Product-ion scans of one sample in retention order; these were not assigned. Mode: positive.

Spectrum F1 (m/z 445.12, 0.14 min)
{"mass": [429.09, 409.32, 352.94, 342.97, 341.07, 283.68, 270.22, 262.58, 239.37, 207.47, 200.16, 196.09, 196.05, 196.03, 196.00, 195.96, 195.92, 131.27, 131.24, 131.20, 131.16, 120.10],
 "int": [100, 14, 17, 17, 51, 27, 19, 12, 11, 11, 21, 14, 12, 14, 14, 14, 15, 12, 14, 12, 11, 13]}

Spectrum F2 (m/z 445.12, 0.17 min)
{"mass": [429.09, 409.27, 352.89, 348.98, 342.97, 341.06, 283.68, 270.18, 262.59, 207.47, 200.16, 199.33, 196.14, 196.05, 195.99, 195.94, 195.92, 195.90, 168.05, 131.17, 131.15, 120.08],
 "int": [100, 13, 15, 10, 17, 48, 28, 19, 12, 14, 15, 13, 15, 13, 11, 14, 10, 17, 10, 15, 13, 13]}

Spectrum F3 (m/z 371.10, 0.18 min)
{"mass": [355.07, 352.94, 342.98, 341.05, 323.99, 283.68, 262.59, 239.50, 207.48, 200.16, 196.05, 195.90, 170.99, 143.02, 131.28, 131.18, 131.14, 94.01, 93.98, 93.96, 93.92, 93.90],
 "int": [100, 7, 14, 47, 9, 38, 14, 9, 12, 19, 19, 16, 8, 13, 14, 17, 12, 12, 14, 14, 19, 17]}

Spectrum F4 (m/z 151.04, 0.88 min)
{"mass": [130.02, 112.01, 93.94, 93.88, 85.27, 70.92, 70.60, 70.57, 70.56, 70.54, 70.52, 54.99, 54.98, 54.97, 54.95, 54.94, 54.93, 54.92, 54.91, 54.91, 54.89],
 "int": [17, 100, 10, 10, 14, 8, 9, 11, 11, 11, 15, 13, 10, 11, 15, 23, 18, 25, 15, 23, 19]}

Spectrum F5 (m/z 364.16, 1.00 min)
{"mass": [352.92, 347.09, 342.98, 341.03, 283.68, 278.14, 270.21, 267.07, 207.48, 203.05, 200.16, 196.88, 196.06, 195.96, 195.89, 185.08, 131.17, 120.09, 94.00, 93.97, 93.92, 93.90],
 "int": [16, 12, 13, 45, 27, 18, 18, 19, 13, 100, 18, 35, 16, 13, 14, 95, 16, 13, 13, 12, 19, 18]}

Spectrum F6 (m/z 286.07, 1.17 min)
{"mass": [283.68, 270.21, 200.16, 196.18, 196.08, 196.03, 195.95, 177.07, 131.20, 94.05, 94.00, 93.96, 93.94, 93.93, 93.91, 85.26, 70.67, 70.61, 70.57, 70.54],
 "int": [25, 8, 19, 10, 17, 7, 15, 100, 11, 9, 15, 11, 10, 11, 17, 21, 12, 18, 18, 21]}

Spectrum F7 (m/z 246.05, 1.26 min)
{"mass": [228.04, 200.16, 196.13, 196.02, 195.93, 131.22, 131.17, 120.10, 112.05, 94.02, 93.95, 93.93, 93.89, 88.05, 85.26, 70.61, 70.57, 70.55, 70.52, 55.01],
 "int": [68, 5, 4, 4, 7, 4, 5, 4, 100, 4, 6, 6, 8, 3, 9, 6, 6, 11, 9, 4]}

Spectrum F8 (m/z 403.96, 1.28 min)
{"mass": [352.99, 348.93, 342.98, 341.13, 341.03, 324.03, 284.01, 283.68, 270.26, 268.04, 262.59, 207.48, 200.16, 196.16, 196.02, 195.94, 172.96, 131.30, 131.27, 131.19, 131.17, 120.12],
 "int": [7, 5, 8, 5, 27, 9, 100, 18, 7, 18, 8, 7, 11, 7, 11, 12, 4, 6, 5, 8, 8, 4]}

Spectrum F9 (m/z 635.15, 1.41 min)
{"mass": [635.39, 572.03, 571.91, 571.76, 571.64, 474.89, 466.85, 406.09, 348.90, 342.99, 341.04, 324.03, 283.68, 262.60, 207.49, 200.16, 196.21, 196.13, 196.11, 196.05, 196.03, 195.95],
 "int": [6, 8, 9, 7, 5, 6, 13, 100, 6, 9, 26, 6, 17, 8, 5, 10, 6, 6, 7, 6, 10, 8]}

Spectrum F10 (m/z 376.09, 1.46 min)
{"mass": [352.93, 342.99, 341.06, 324.04, 283.68, 270.21, 262.60, 244.05, 207.48, 200.16, 199.33, 196.13, 196.04, 195.96, 131.29, 131.19, 94.06, 94.03, 94.01, 93.98, 93.95, 93.93],
 "int": [8, 8, 30, 7, 17, 7, 7, 100, 7, 11, 8, 12, 11, 8, 7, 8, 7, 10, 7, 8, 11, 12]}

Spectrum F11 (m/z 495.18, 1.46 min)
{"mass": [477.17, 474.91, 466.84, 439.16, 342.99, 341.05, 319.15, 301.14, 283.68, 270.26, 263.12, 262.60, 207.48, 200.16, 196.21, 196.13, 196.06, 196.01, 195.97, 131.27, 131.22, 131.18],
 "int": [12, 9, 19, 100, 10, 32, 27, 8, 23, 8, 25, 10, 11, 11, 10, 10, 8, 10, 9, 9, 9, 8]}

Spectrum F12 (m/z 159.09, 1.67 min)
{"mass": [142.06, 131.24, 94.03, 93.95, 93.91, 85.26, 70.62, 70.58, 70.57, 70.54, 55.00, 54.99, 54.98, 54.97, 54.96, 54.94, 54.92, 54.91],
 "int": [100, 5, 6, 7, 6, 10, 8, 8, 10, 9, 7, 8, 8, 10, 12, 18, 16, 12]}

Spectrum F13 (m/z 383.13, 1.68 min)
{"mass": [352.94, 342.98, 341.05, 324.07, 323.86, 286.14, 283.68, 283.39, 270.22, 262.59, 251.09, 207.48, 207.06, 200.16, 196.19, 196.11, 195.99, 195.95, 191.00, 131.26, 131.21, 131.17],
 "int": [3, 6, 20, 4, 3, 3, 13, 3, 3, 6, 100, 6, 6, 9, 5, 8, 7, 7, 11, 5, 6, 5]}

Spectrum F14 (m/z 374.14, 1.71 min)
{"mass": [352.94, 342.99, 341.05, 330.15, 324.02, 283.68, 270.22, 209.13, 207.48, 200.16, 199.33, 196.14, 196.02, 192.10, 165.14, 148.11, 131.29, 131.23, 131.18, 94.02, 93.98, 93.92],
 "int": [8, 10, 38, 41, 8, 23, 10, 100, 8, 15, 10, 13, 11, 12, 21, 24, 10, 9, 8, 9, 11, 14]}

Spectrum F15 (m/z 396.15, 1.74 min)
{"mass": [378.14, 360.13, 352.90, 348.91, 342.98, 341.04, 283.68, 283.10, 270.19, 262.59, 207.48, 200.16, 196.16, 196.08, 196.02, 195.98, 195.93, 151.06, 131.28, 131.24, 131.22, 131.19],
 "int": [100, 11, 9, 7, 10, 33, 21, 93, 8, 8, 8, 12, 9, 11, 10, 9, 8, 64, 8, 7, 7, 8]}

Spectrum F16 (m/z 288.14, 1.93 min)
{"mass": [283.68, 270.27, 262.58, 229.07, 226.89, 211.06, 200.16, 196.04, 195.88, 178.07, 143.02, 131.14, 127.04, 109.03, 94.02, 93.95, 93.93, 93.90, 93.86, 85.25, 70.56, 70.53],
 "int": [27, 7, 10, 40, 6, 100, 13, 13, 15, 7, 8, 11, 59, 70, 7, 11, 8, 17, 9, 25, 13, 25]}

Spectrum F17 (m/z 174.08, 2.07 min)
{"mass": [157.05, 148.06, 147.07, 146.06, 137.05, 134.05, 133.05, 131.11, 120.06, 119.03, 93.91, 93.88, 85.27, 70.51, 70.48, 54.94, 54.93, 54.91, 54.90, 54.89, 54.87, 54.86],
 "int": [11, 12, 83, 11, 19, 100, 15, 9, 13, 8, 10, 15, 16, 21, 14, 16, 15, 19, 24, 27, 26, 16]}

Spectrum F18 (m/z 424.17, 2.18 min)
{"mass": [342.98, 341.13, 341.02, 328.12, 323.92, 303.16, 285.15, 283.68, 262.60, 200.16, 196.10, 196.02, 195.94, 195.89, 195.83, 131.22, 131.18, 131.15, 131.14, 131.13, 131.10, 120.10],
 "int": [9, 6, 31, 15, 7, 100, 6, 17, 9, 13, 7, 8, 10, 10, 11, 6, 7, 6, 7, 7, 9, 7]}

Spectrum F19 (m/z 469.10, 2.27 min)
{"mass": [466.83, 348.91, 342.98, 341.19, 341.05, 323.76, 293.06, 283.68, 275.05, 270.44, 262.59, 207.48, 200.16, 196.00, 195.87, 195.79, 170.97, 143.02, 140.93, 131.22, 131.19, 131.12],
 "int": [18, 6, 10, 5, 31, 7, 100, 26, 6, 5, 11, 7, 14, 7, 14, 9, 5, 5, 5, 5, 8, 11]}

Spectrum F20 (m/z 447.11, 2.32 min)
{"mass": [431.09, 352.91, 342.97, 341.04, 303.07, 283.68, 271.08, 270.20, 262.59, 253.07, 207.48, 200.16, 199.33, 196.06, 195.98, 195.94, 195.88, 195.80, 131.20, 131.13, 131.09, 127.04],
 "int": [15, 8, 11, 35, 7, 19, 100, 9, 7, 18, 8, 10, 7, 8, 9, 8, 14, 9, 7, 8, 9, 10]}

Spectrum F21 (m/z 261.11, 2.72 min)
{"mass": [243.10, 200.16, 196.04, 195.93, 195.83, 151.07, 136.08, 131.18, 131.11, 120.09, 94.89, 94.03, 93.98, 93.95, 93.89, 93.87, 85.26, 70.61, 70.56, 70.53, 70.51, 70.49],
 "int": [18, 6, 5, 5, 4, 100, 4, 5, 4, 5, 3, 3, 5, 5, 8, 8, 8, 5, 8, 6, 12, 6]}

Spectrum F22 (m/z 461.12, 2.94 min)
{"mass": [409.32, 352.93, 342.97, 341.08, 341.02, 285.09, 283.68, 270.21, 262.59, 200.16, 199.33, 196.14, 196.06, 196.02, 195.99, 195.97, 195.93, 195.90, 131.22, 131.17, 131.15, 120.10],
 "int": [13, 12, 12, 10, 43, 100, 32, 15, 14, 15, 12, 10, 11, 10, 10, 10, 10, 11, 10, 13, 13, 10]}

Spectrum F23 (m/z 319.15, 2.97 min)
{"mass": [301.14, 283.68, 270.20, 263.12, 262.59, 208.95, 207.48, 207.10, 200.16, 196.07, 195.93, 189.09, 131.22, 131.16, 120.09, 94.03, 93.99, 93.96, 93.93, 93.91, 93.88, 85.26],
 "int": [86, 13, 6, 100, 5, 4, 5, 12, 8, 5, 6, 40, 4, 5, 5, 5, 4, 5, 6, 7, 4, 6]}

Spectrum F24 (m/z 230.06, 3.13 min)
{"mass": [200.16, 196.04, 188.07, 184.11, 150.05, 131.20, 112.05, 94.03, 93.93, 85.27, 70.59, 70.56, 55.01, 55.00, 54.99, 54.98, 54.97, 54.96, 54.94, 54.93, 54.92, 54.91],
 "int": [9, 7, 15, 8, 29, 7, 100, 7, 10, 10, 8, 11, 9, 11, 10, 10, 8, 13, 16, 22, 15, 7]}

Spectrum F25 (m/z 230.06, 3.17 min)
{"mass": [200.16, 196.00, 184.11, 150.05, 131.21, 112.05, 94.00, 85.26, 70.62, 70.61, 70.57, 70.55, 55.00, 54.98, 54.98, 54.97, 54.95, 54.94, 54.93, 54.92, 54.91],
 "int": [7, 6, 10, 22, 6, 100, 9, 9, 6, 8, 10, 8, 9, 7, 15, 14, 9, 13, 13, 8, 8]}

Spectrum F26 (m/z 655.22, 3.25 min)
{"mass": [637.21, 599.19, 571.64, 474.89, 466.81, 409.28, 365.12, 352.90, 342.96, 341.07, 341.04, 340.98, 283.68, 270.19, 262.58, 200.16, 199.33, 196.14, 196.12, 196.06, 196.03, 195.94],
 "int": [100, 10, 10, 5, 8, 4, 27, 5, 4, 6, 14, 5, 11, 6, 4, 6, 4, 4, 4, 3, 5, 4]}

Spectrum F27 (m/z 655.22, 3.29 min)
{"mass": [637.21, 599.20, 571.67, 480.36, 474.91, 466.82, 409.30, 365.12, 342.97, 341.02, 324.25, 324.08, 283.68, 270.20, 200.16, 196.22, 196.16, 196.13, 196.04, 196.04, 196.00, 195.96],
 "int": [100, 14, 18, 6, 9, 13, 6, 29, 7, 30, 6, 6, 19, 8, 11, 8, 7, 9, 8, 9, 8, 9]}

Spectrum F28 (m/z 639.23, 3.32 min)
{"mass": [621.21, 571.62, 529.21, 505.20, 466.83, 463.19, 445.18, 427.17, 367.14, 349.12, 341.04, 331.11, 329.17, 324.18, 287.16, 283.68, 270.18, 257.11, 200.16, 196.18, 196.10, 196.04],
 "int": [15, 5, 5, 8, 7, 100, 13, 4, 56, 24, 11, 8, 5, 3, 6, 8, 3, 4, 4, 3, 4, 3]}

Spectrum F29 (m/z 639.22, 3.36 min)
{"mass": [621.21, 603.20, 571.68, 529.20, 505.20, 480.37, 466.80, 463.19, 445.18, 427.17, 367.14, 349.13, 342.96, 341.05, 331.11, 329.17, 287.16, 283.68, 270.21, 257.12, 215.10, 200.16],
 "int": [13, 5, 7, 5, 9, 4, 6, 100, 13, 4, 60, 27, 4, 11, 8, 5, 6, 7, 4, 3, 4, 4]}

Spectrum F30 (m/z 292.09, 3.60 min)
{"mass": [283.68, 274.07, 270.19, 262.60, 207.49, 200.16, 196.03, 195.97, 195.91, 195.83, 168.07, 131.15, 120.09, 94.04, 93.99, 93.91, 93.88, 85.27, 70.92, 70.61, 70.55, 70.52],
 "int": [24, 100, 13, 9, 9, 13, 10, 9, 12, 8, 8, 9, 11, 7, 12, 11, 14, 18, 8, 15, 17, 21]}

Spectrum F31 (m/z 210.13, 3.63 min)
{"mass": [193.10, 192.10, 191.09, 54.92],
 "int": [47, 100, 27, 1]}

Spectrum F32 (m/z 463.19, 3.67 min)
{"mass": [445.18, 427.17, 383.18, 370.17, 367.14, 365.17, 359.18, 353.17, 352.16, 349.13, 341.06, 331.11, 329.17, 299.16, 287.16, 269.11, 263.12, 257.11, 243.10, 233.11, 203.10, 191.10],
 "int": [85, 61, 2, 4, 100, 1, 9, 18, 2, 69, 1, 18, 40, 2, 58, 1, 1, 6, 2, 5, 3, 20]}

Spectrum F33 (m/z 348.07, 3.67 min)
{"mass": [342.98, 341.06, 330.17, 283.68, 270.19, 262.60, 217.08, 200.16, 199.02, 196.03, 195.98, 195.91, 172.04, 131.25, 131.15, 120.08, 94.88, 93.99, 93.94, 93.90, 93.88, 85.26],
 "int": [3, 13, 14, 8, 5, 3, 3, 4, 5, 4, 3, 4, 100, 3, 3, 5, 3, 4, 5, 5, 5, 7]}

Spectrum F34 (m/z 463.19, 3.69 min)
{"mass": [445.18, 427.17, 409.16, 383.18, 370.17, 367.14, 359.18, 353.17, 352.16, 349.13, 341.06, 331.11, 329.17, 299.16, 287.16, 269.11, 263.13, 257.11, 243.10, 233.11, 203.10, 191.10],
 "int": [100, 72, 1, 2, 4, 88, 10, 21, 2, 78, 1, 21, 41, 2, 63, 2, 2, 7, 2, 6, 4, 22]}

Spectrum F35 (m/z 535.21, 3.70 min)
{"mass": [480.80, 466.83, 342.97, 341.04, 283.68, 210.13, 209.12, 200.16, 196.08, 195.96, 193.10, 192.10, 191.09],
 "int": [1, 2, 1, 4, 3, 100, 2, 1, 1, 1, 11, 26, 8]}

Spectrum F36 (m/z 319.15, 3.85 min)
{"mass": [301.14, 283.68, 283.39, 270.23, 262.60, 200.16, 196.08, 195.96, 191.10, 172.95, 131.26, 131.20, 131.16, 120.10, 94.90, 94.00, 93.97, 93.95, 93.91, 93.89, 88.59, 85.27],
 "int": [95, 17, 4, 7, 7, 10, 6, 7, 100, 4, 4, 6, 7, 6, 5, 7, 6, 6, 10, 9, 5, 13]}

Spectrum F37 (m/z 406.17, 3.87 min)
{"mass": [341.10, 310.11, 285.15, 247.13, 189.09, 151.07],
 "int": [1, 44, 43, 3, 100, 2]}

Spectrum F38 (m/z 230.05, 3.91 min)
{"mass": [200.16, 195.99, 195.88, 131.13, 112.05, 105.03, 93.98, 93.90, 93.86, 85.26, 70.53, 70.50, 70.49, 54.97, 54.97, 54.96, 54.93, 54.91, 54.91, 54.89, 54.88],
 "int": [8, 7, 7, 8, 9, 100, 6, 8, 6, 10, 10, 11, 6, 6, 7, 8, 12, 17, 15, 16, 11]}

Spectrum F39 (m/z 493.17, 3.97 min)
{"mass": [475.16, 466.82, 457.15, 437.14, 409.28, 352.90, 342.97, 341.08, 317.13, 301.14, 299.13, 283.68, 270.19, 221.08, 207.10, 200.16, 195.87, 191.10, 189.09, 174.08, 150.06, 131.12],
 "int": [99, 4, 3, 35, 3, 3, 3, 8, 6, 28, 8, 5, 3, 3, 10, 3, 3, 100, 22, 4, 6, 2]}

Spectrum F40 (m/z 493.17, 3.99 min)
{"mass": [475.16, 466.82, 457.15, 447.16, 437.14, 431.17, 417.15, 341.05, 317.13, 301.14, 299.12, 283.68, 283.13, 207.10, 191.10, 189.09, 174.08, 164.09, 150.06],
 "int": [23, 1, 2, 1, 4, 1, 2, 3, 2, 31, 4, 2, 3, 2, 100, 3, 4, 1, 5]}

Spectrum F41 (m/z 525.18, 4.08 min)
{"mass": [480.34, 474.89, 466.83, 461.18, 409.29, 352.91, 342.98, 341.04, 283.68, 270.19, 262.59, 200.16, 196.18, 196.12, 196.03, 195.97, 195.95, 195.87, 189.09, 131.25, 131.19, 131.12],
 "int": [7, 7, 13, 100, 7, 11, 9, 27, 19, 8, 7, 10, 7, 6, 8, 6, 9, 10, 7, 6, 6, 8]}

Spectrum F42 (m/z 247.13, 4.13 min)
{"mass": [200.16, 196.12, 196.04, 195.98, 195.91, 168.07, 151.07, 136.07, 131.16, 131.14, 129.07, 94.02, 93.98, 93.95, 93.92, 93.89, 85.26, 70.60, 70.56, 70.55, 70.53],
 "int": [12, 9, 11, 11, 8, 6, 100, 10, 8, 8, 8, 8, 11, 8, 12, 11, 14, 12, 13, 18, 20]}

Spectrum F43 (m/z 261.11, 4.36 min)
{"mass": [243.10, 215.10, 151.07, 134.05],
 "int": [30, 10, 100, 2]}

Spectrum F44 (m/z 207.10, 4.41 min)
{"mass": [200.16, 196.10, 195.89, 189.09, 179.10, 166.06, 165.05, 162.08, 152.06, 151.07, 93.88, 85.27, 70.54, 70.52, 70.51, 70.50, 54.96, 54.95, 54.94, 54.92, 54.90, 54.89],
 "int": [3, 2, 2, 5, 33, 44, 3, 6, 3, 100, 3, 4, 3, 3, 3, 2, 4, 5, 4, 7, 6, 6]}

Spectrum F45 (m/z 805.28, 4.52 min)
{"mass": [672.24, 635.16, 634.95, 634.55, 571.72, 480.41, 474.92, 466.83, 409.35, 352.95, 342.98, 341.14, 341.10, 341.08, 340.97, 324.13, 323.92, 301.14, 283.68, 283.39, 270.24, 262.60],
 "int": [12, 3, 3, 3, 8, 3, 4, 10, 4, 6, 6, 6, 12, 11, 3, 4, 4, 100, 14, 3, 5, 6]}

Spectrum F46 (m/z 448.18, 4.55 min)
{"mass": [352.12, 341.09, 319.13, 285.15, 247.13, 189.09],
 "int": [65, 1, 1, 26, 1, 100]}

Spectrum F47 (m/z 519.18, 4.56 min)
{"mass": [501.17, 477.17, 466.83, 459.16, 457.18, 385.16, 352.94, 343.15, 342.98, 341.06, 325.14, 283.68, 270.22, 262.59, 233.11, 215.10, 200.16, 195.99, 191.10, 174.08, 131.20, 131.15],
 "int": [30, 10, 4, 3, 7, 5, 2, 100, 3, 5, 6, 5, 3, 2, 73, 3, 3, 3, 16, 3, 2, 3]}

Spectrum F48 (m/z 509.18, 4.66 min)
{"mass": [461.18, 333.15, 285.15, 237.09, 189.09],
 "int": [77, 65, 20, 47, 100]}

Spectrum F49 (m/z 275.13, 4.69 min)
{"mass": [257.11, 229.12, 165.09, 148.06],
 "int": [32, 16, 100, 3]}

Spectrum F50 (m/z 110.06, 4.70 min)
{"mass": [110.08, 100.08, 94.01, 93.91, 85.28, 82.07, 70.60, 70.57, 70.54, 70.53, 70.51, 58.07, 54.98, 54.98, 54.96, 54.96, 54.94, 54.93, 54.92, 54.92, 54.90],
 "int": [50, 71, 2, 3, 3, 100, 3, 3, 4, 5, 3, 10, 3, 3, 3, 4, 5, 4, 6, 7, 5]}

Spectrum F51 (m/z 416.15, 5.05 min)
{"mass": [399.19, 381.12, 353.18, 342.98, 341.09, 328.08, 324.14, 283.68, 283.39, 273.43, 262.60, 223.10, 207.48, 205.09, 200.16, 199.33, 196.20, 196.10, 195.99, 131.31, 131.21, 131.17],
 "int": [21, 8, 4, 3, 11, 3, 2, 7, 2, 2, 4, 100, 2, 3, 5, 3, 3, 5, 4, 2, 3, 2]}

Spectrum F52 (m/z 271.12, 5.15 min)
{"mass": [262.59, 253.11, 207.48, 200.16, 197.08, 196.11, 195.99, 179.07, 168.06, 137.06, 131.21, 120.08, 94.08, 94.04, 94.02, 93.96, 85.27, 70.92, 70.61, 70.60, 70.58, 70.57],
 "int": [7, 42, 6, 8, 5, 7, 6, 100, 4, 88, 6, 6, 4, 5, 10, 10, 9, 5, 11, 7, 13, 11]}

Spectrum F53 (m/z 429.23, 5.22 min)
{"mass": [411.22, 385.21, 383.23, 367.20, 341.18, 339.20, 327.20, 323.17, 309.19, 295.17, 279.14, 265.16, 251.15, 235.12, 221.14, 207.12, 191.09, 177.11, 175.10, 147.06, 133.09, 131.07],
 "int": [100, 18, 44, 13, 23, 9, 15, 47, 11, 19, 33, 11, 15, 75, 19, 28, 24, 32, 9, 19, 36, 6]}

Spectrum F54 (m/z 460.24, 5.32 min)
{"mass": [443.21, 409.28, 397.21, 367.20, 352.90, 342.98, 341.11, 324.11, 283.68, 270.19, 262.59, 235.12, 207.48, 200.16, 196.21, 196.09, 196.00, 195.97, 131.27, 131.22, 131.17, 120.08],
 "int": [100, 5, 26, 5, 7, 5, 17, 4, 12, 6, 5, 4, 4, 7, 4, 5, 5, 4, 5, 5, 4, 6]}

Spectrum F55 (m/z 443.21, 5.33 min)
{"mass": [409.31, 397.21, 367.20, 352.93, 342.97, 341.13, 341.09, 341.07, 339.20, 323.17, 283.68, 279.14, 270.21, 262.59, 235.12, 207.12, 200.16, 196.06, 191.09, 147.06, 131.19, 131.17],
 "int": [5, 100, 37, 6, 6, 6, 8, 13, 8, 21, 11, 17, 5, 5, 27, 5, 7, 6, 10, 6, 6, 5]}

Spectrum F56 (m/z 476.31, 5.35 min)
{"mass": [466.83, 459.28, 409.29, 352.90, 342.97, 341.10, 323.99, 283.68, 270.20, 262.59, 207.52, 200.16, 196.26, 196.18, 196.10, 196.00, 195.93, 131.26, 131.21, 131.17, 131.15, 120.09],
 "int": [8, 100, 2, 3, 4, 13, 2, 11, 3, 4, 2, 6, 2, 3, 3, 4, 3, 3, 5, 3, 2, 3]}

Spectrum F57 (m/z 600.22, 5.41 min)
{"mass": [582.21, 571.66, 466.80, 450.20, 424.19, 409.29, 408.19, 406.18, 352.91, 342.96, 341.10, 283.68, 270.20, 262.58, 253.19, 241.10, 200.16, 196.18, 196.10, 196.04, 196.02, 195.99],
 "int": [7, 5, 3, 2, 100, 2, 12, 44, 3, 2, 7, 4, 3, 2, 2, 7, 3, 2, 2, 2, 2, 2]}

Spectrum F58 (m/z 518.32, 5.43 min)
{"mass": [474.92, 473.26, 466.81, 455.25, 409.29, 352.91, 342.96, 341.15, 341.11, 341.07, 283.68, 270.19, 262.58, 207.47, 200.16, 199.33, 196.21, 196.13, 196.04, 195.97, 131.20, 131.19],
 "int": [7, 100, 16, 10, 8, 8, 9, 8, 25, 14, 19, 9, 8, 6, 10, 6, 8, 10, 8, 10, 9, 8]}

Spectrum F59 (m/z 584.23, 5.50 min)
{"mass": [571.65, 567.20, 566.21, 450.20, 429.22, 411.21, 410.21, 409.20, 408.19, 394.19, 391.17, 373.16, 356.13, 341.08, 283.68, 241.10, 236.16, 235.18, 234.15, 233.16, 218.15, 156.01],
 "int": [2, 5, 3, 2, 2, 2, 2, 5, 100, 2, 21, 2, 2, 3, 2, 32, 3, 2, 5, 2, 4, 2]}

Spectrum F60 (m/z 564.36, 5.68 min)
{"mass": [547.33, 474.93, 466.82, 425.97, 342.97, 341.08, 324.22, 324.10, 283.68, 262.59, 239.53, 207.48, 200.16, 196.20, 196.18, 196.12, 196.10, 196.07, 196.05, 196.00, 195.97, 168.06],
 "int": [100, 12, 23, 8, 14, 47, 8, 11, 26, 13, 8, 12, 17, 13, 7, 13, 12, 9, 11, 19, 10, 8]}

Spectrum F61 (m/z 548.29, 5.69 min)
{"mass": [531.26, 485.26, 466.82, 455.25, 429.23, 411.22, 409.35, 367.20, 352.96, 342.97, 341.09, 323.17, 283.68, 279.14, 270.23, 262.59, 235.12, 200.16, 199.33, 196.11, 195.98, 191.09],
 "int": [100, 35, 5, 4, 6, 2, 2, 4, 3, 2, 9, 10, 5, 8, 3, 2, 10, 2, 2, 2, 3, 4]}

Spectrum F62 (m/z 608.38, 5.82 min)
{"mass": [591.36, 571.64, 503.31, 480.33, 466.82, 409.28, 352.90, 342.97, 341.10, 283.68, 270.19, 262.59, 207.48, 200.16, 199.33, 196.25, 196.19, 196.14, 196.10, 196.08, 196.00, 195.98],
 "int": [100, 11, 5, 5, 7, 6, 5, 5, 15, 10, 6, 6, 4, 5, 3, 3, 4, 3, 3, 5, 4, 3]}

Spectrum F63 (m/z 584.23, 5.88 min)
{"mass": [566.22, 548.21, 450.21, 433.13, 432.19, 420.19, 415.17, 415.12, 414.18, 408.19, 402.18, 368.23, 348.04, 330.03, 295.14, 281.10, 257.10, 251.12, 237.20, 220.17, 202.16, 196.01],
 "int": [44, 2, 2, 2, 100, 2, 3, 5, 2, 84, 3, 35, 11, 12, 8, 28, 4, 2, 20, 4, 5, 6]}

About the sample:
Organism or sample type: Homo sapiens
MS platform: LTQ Orbitrap
Study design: Postprandial urine metabolomics in a randomized, single-blinded, two-arm trial of bilberry (Vaccinium myrtillus) and blueberry (Vaccinium corymbosum) supplements. Urine was collected at baseline and several times after intake to follow metabolite kinetics. The data were used to test feature-based molecular networking with nutrition-specific spectral libraries.
Material: urine
Method: positive ionization, DDA, LTQ Orbitrap
Time: 0 min
Treatment: blueberry (Vaccinium corymbosum) supplement
Data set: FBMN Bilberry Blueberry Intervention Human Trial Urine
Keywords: Metabolomics, Clinical trial, Human Urine, High Resolution LC-MS
